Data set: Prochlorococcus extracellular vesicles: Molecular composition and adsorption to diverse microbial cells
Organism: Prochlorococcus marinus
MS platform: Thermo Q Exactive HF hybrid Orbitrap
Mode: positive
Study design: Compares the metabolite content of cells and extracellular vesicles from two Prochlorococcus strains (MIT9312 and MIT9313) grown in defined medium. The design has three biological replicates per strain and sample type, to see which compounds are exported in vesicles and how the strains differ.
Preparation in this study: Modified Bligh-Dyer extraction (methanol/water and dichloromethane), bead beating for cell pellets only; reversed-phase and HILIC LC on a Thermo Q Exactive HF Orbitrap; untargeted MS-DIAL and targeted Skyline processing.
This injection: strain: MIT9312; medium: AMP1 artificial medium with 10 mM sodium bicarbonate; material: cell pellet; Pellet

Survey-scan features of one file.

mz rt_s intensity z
354.079 600 7.3e4 -
203.103 600 6.9e4 -
183.143 600 6.4e4 -
478.119 600 6.3e4 -
289.929 601 4.0e5 1
287.932 601 2.5e5 1
293.931 601 9.2e4 -
385.849 601 6.0e4 -
141.006 602 3.9e5 1
198.965 602 3.4e5 1
294.885 602 2.3e5 1
186.028 602 2.1e5 -
496.105 602 1.7e5 1
292.888 602 1.4e5 -
277.953 602 1.3e5 -
202.041 602 1.1e5 -
203.043 602 7.9e4 -
214.943 602 7.6e4 -
159.017 602 6.7e4 -
311.817 602 6.7e4 -
202.959 602 6.3e4 -
298.879 602 6.3e4 -
161.033 603 1.6e5 -
208.133 603 1.3e5 -
275.956 603 1.0e5 -
217.894 603 9.8e4 -
177.965 603 7.6e4 -
279.950 603 6.8e4 -
163.030 603 5.7e4 -
311.068 603 5.7e4 -
313.814 603 5.6e4 -
101.108 604 2.2e5 -
105.043 604 1.6e5 -
185.031 604 1.3e5 -
215.897 604 8.8e4 -
157.050 604 6.3e4 -
292.014 605 5.9e5 -
268.014 605 3.6e5 -
257.990 605 2.3e5 -
259.987 605 2.1e5 1
